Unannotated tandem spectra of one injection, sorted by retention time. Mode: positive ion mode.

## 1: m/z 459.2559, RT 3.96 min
459.256 1000
89.060 145
87.044 135
172.107 78
457.178 76
85.053 73
430.770 69
457.291 69
285.107 67
436.885 67
450.213 67
102.068 65
243.144 65
318.205 65
97.066 63
98.066 63
120.080 63
287.153 61
354.201 61
371.215 61
177.109 59
276.062 59

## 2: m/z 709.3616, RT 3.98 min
709.361 1000
216.130 50
649.342 46
215.124 45
651.362 45
243.148 43
486.163 36
319.135 35
707.370 34
328.963 32
89.047 30
249.066 30
264.158 30
280.960 30
347.931 30
222.139 29
209.033 28
304.180 28
305.157 28
179.108 27
581.175 27
674.990 27

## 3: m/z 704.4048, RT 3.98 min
215.128 1000
704.409 536
133.087 295
103.034 103
241.136 90
644.038 90
479.224 82
651.336 82
517.284 80
471.034 75
217.132 71
305.189 67
686.448 67
521.297 65
569.532 65
701.226 65
669.356 63
287.169 62
457.142 62
687.192 62
298.006 60
302.139 60

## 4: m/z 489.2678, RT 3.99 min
489.264 1000
472.347 157
133.085 99
177.112 72
89.061 70
472.276 55
297.200 46
353.162 45
305.862 43
472.078 43
239.998 41
124.078 37
149.132 37
441.277 36
483.038 35
107.083 34
321.113 34
430.322 34
486.203 34
75.034 32
146.090 32
186.088 32

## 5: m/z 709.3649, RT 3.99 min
709.365 1000
707.385 128
89.058 86
297.092 73
216.138 72
502.686 70
220.088 68
225.183 68
707.435 67
289.183 63
503.249 62
260.162 60
495.247 59
175.107 55
621.039 54
196.091 49
351.207 49
398.142 49
624.054 49
531.140 47
144.045 46
159.165 46

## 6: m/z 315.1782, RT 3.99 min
315.176 1000
313.227 130
289.148 82
212.197 80
191.039 67
213.150 67
212.930 55
149.058 51
200.078 51
219.104 51
94.073 50
125.095 50
142.081 48
213.093 46
241.029 46
197.132 44
288.121 44
296.213 44
313.270 32

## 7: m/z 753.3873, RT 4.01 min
753.389 1000
750.433 83
695.453 69
215.130 63
695.374 61
751.422 60
216.131 51
237.033 43
425.892 42
620.427 42
349.193 41
455.990 41
155.072 40
185.116 37
300.123 37
352.121 37
749.368 37
87.043 36
529.335 36
136.977 35
568.246 35
749.463 35

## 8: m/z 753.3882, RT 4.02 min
753.385 1000
751.406 116
616.268 52
501.245 47
470.269 45
427.049 44
215.130 41
159.096 40
729.941 40
281.119 39
298.088 39
718.423 39
181.098 37
601.991 37
347.191 36
375.195 36
488.022 36
490.225 36
623.028 36
582.272 34
701.284 34
670.926 33

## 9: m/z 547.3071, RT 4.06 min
547.311 1000
133.087 155
199.132 151
177.111 75
102.065 56
89.057 49
166.090 44
168.106 41
545.293 39
89.030 30
545.368 29
111.074 27
286.139 27
340.938 26
270.820 25
504.805 25
153.854 25
160.071 24
482.454 24
351.713 23
127.036 23
265.176 23

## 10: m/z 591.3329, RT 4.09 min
591.334 1000
589.318 131
89.061 114
133.084 96
200.137 63
177.110 62
199.130 44
144.079 31
581.345 31
522.236 31
251.033 30
311.198 29
420.241 29
166.095 28
507.291 28
155.095 27
267.161 27
569.330 27
258.170 26
263.124 26
349.185 26
232.116 25

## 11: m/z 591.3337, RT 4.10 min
591.335 1000
133.085 167
199.132 107
89.061 98
124.081 67
588.337 60
175.101 48
177.111 44
265.163 35
589.818 35
183.098 32
257.785 29
221.124 28
87.046 26
217.161 26
295.114 26
326.675 25
200.139 25
80.055 24
239.148 23
131.119 22
210.119 22

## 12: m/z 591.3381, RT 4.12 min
591.335 1000
199.129 109
589.325 96
466.233 69
177.110 45
133.092 35
199.071 34
221.139 33
538.290 31
589.215 31
467.240 29
245.166 28
187.036 26
317.798 24
271.142 24
424.207 24
240.125 23
244.166 23
327.182 23
200.136 22
350.730 22
574.365 22

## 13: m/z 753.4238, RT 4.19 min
753.423 1000
229.144 37
230.148 34
311.170 33
670.411 33
117.049 32
750.438 32
683.151 31
539.014 30
391.197 29
289.177 29
252.258 26
164.984 26
400.204 26
664.654 26
327.079 25
328.181 25
361.098 25
381.178 25
451.172 25
622.031 25
238.908 23

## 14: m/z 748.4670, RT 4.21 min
748.473 1000
229.142 903
595.345 679
345.182 343
470.263 310
192.108 295
273.169 276
89.063 261
487.300 258
230.148 231
177.106 175
361.220 172
255.161 157
316.203 149
517.675 142
590.001 131
181.045 127
475.245 127
115.054 123
166.090 123
190.056 119
368.209 116

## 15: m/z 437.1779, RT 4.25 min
437.180 1000
235.134 426
175.112 262
143.106 229
131.086 93
382.299 86
187.123 81
242.132 81
276.103 81
279.100 81
283.213 81
383.310 81
166.087 79
306.193 79
315.152 76
377.160 76
399.279 76
185.072 71
237.191 71
425.045 71
217.106 67
349.261 67

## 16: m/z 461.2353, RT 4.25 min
461.235 1000
459.257 262
443.266 113
427.287 111
269.118 79
245.954 77
194.098 74
339.128 74
416.145 74
184.112 65
111.081 63
166.063 63
175.111 63
240.111 63
113.097 61
426.305 61
437.720 61
252.075 59
303.199 59
265.142 56
430.233 56
171.137 54

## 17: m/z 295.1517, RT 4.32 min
295.148 1000
235.132 89
187.915 77
99.041 71
275.209 58
145.039 56
224.971 56
143.994 54
95.085 52
135.116 52
175.016 52
147.113 50
189.166 50
270.155 50
141.066 46
143.092 46
253.934 46
213.149 44
231.112 44
228.116 37
153.000 33

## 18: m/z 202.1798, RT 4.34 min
202.177 1000
184.174 123
174.186 111
114.956 83
166.167 60
96.085 58
165.127 53
118.966 50

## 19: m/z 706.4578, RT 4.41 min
143.106 1000
706.462 722
689.424 132
133.083 114
144.110 113
177.112 99
704.218 85
89.059 83
143.076 83
704.714 60
243.160 58
87.042 56
703.375 49
703.440 49
303.176 47
275.180 44
691.441 44
194.015 43
291.208 43
264.051 41
663.710 41

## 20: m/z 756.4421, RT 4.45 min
756.444 1000
753.404 182
669.871 105
203.126 100
189.055 97
385.887 97
555.215 94
627.217 94
393.169 91
465.238 88
210.043 86
631.020 86
149.022 83
395.983 83
237.069 80
726.826 80
131.082 77
193.056 77
479.850 77
655.186 77
171.137 74
712.251 74

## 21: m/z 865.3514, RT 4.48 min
865.347 1000
386.091 117
863.416 114
862.404 100
861.391 88
645.406 77
858.795 72
89.057 70
107.086 68
463.245 68
429.115 63
597.251 61
474.142 60
799.057 56
836.111 56
483.926 54
733.360 53
193.040 51
331.140 49
387.089 49
473.178 49
850.480 49

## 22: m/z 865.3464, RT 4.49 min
865.348 1000
862.408 102
386.094 78
788.900 70
861.401 70
620.103 66
296.122 60
430.114 58
133.108 57
541.223 57
785.348 56
379.207 53
584.883 53
770.190 53
550.320 51
844.986 51
565.329 50
757.230 50
251.071 48
677.385 48
785.805 48
816.390 47

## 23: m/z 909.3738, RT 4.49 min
909.372 1000
193.048 199
133.087 156
237.075 142
765.937 139
307.055 126
347.157 126
901.096 122
532.019 116
873.773 116
283.061 103
341.060 103
431.128 103
457.003 103
577.269 99
803.506 99
342.160 96
606.164 96
621.135 96
213.112 93
905.493 93
255.973 89

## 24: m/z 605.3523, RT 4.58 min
605.346 1000
183.133 187
603.376 138
602.428 135
154.090 128
166.977 125
551.591 125
177.110 118
212.158 118
537.148 118
146.093 111
474.508 111
529.282 111
229.139 107
562.318 104
403.254 100
221.150 97
341.133 97
141.034 93
357.769 93
419.229 93
434.201 93

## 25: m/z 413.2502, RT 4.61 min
413.251 1000
411.202 125
298.030 109
176.090 106
200.977 106
217.192 106
219.099 93
166.005 90
275.925 90
295.157 90
338.233 87
395.271 87
185.133 84
165.895 81
127.036 78
195.096 78
255.215 78
399.297 78
226.119 75
127.014 72
143.106 72
308.156 72

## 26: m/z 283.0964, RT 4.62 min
283.095 1000
255.066 423
199.077 167
114.094 117
183.076 110
152.061 104
237.056 98
254.054 98
167.147 95
165.123 82
165.072 79
235.072 76
85.098 73
231.903 69
238.063 66
189.110 63
258.070 63
109.097 57
277.213 50

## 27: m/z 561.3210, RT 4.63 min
561.325 1000
394.758 145
107.070 142
559.297 136
358.686 127
402.211 118
542.422 118
279.232 107
226.018 101
143.103 98
233.072 92
309.229 92
359.202 92
463.250 92
465.015 92
219.138 90
543.265 90
433.285 87
124.079 84
414.742 84
91.067 81
516.995 81

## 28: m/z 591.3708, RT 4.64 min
591.374 1000
157.124 279
589.317 207
511.338 134
588.388 127
589.795 101
572.362 88
419.233 85
133.082 78
210.112 78
243.149 76
167.071 74
235.791 74
569.299 74
338.712 71
281.101 69
402.730 69
587.336 69
103.073 67
543.310 65
545.421 65
200.156 62

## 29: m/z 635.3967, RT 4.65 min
635.394 1000
632.431 135
633.351 130
124.086 95
254.137 87
633.443 87
309.197 84
371.178 82
407.138 82
171.119 79
270.116 79
288.256 79
436.026 79
591.482 77
133.084 74
142.985 74
303.171 74
632.778 74
587.164 72
632.333 72
615.333 69
89.058 66

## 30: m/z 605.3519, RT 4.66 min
605.348 1000
437.232 128
403.231 91
171.117 84
204.148 84
598.596 84
180.105 80
387.016 80
587.149 80
177.125 77
598.009 77
335.177 75
160.118 73
146.092 71
157.971 71
509.249 69
212.046 66
287.159 66
363.193 66
473.780 66
549.227 66
159.068 64

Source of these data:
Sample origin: Homo sapiens
Mass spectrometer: maXis impact HD
Preparation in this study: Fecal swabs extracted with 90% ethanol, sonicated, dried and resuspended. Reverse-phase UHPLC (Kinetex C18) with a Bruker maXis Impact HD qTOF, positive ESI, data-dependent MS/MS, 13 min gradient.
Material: stool (fecal swab)
Method: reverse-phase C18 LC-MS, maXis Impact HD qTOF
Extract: 90% ethanol-water
Data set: American Gut Phase 1 - Metabolomics
Accession: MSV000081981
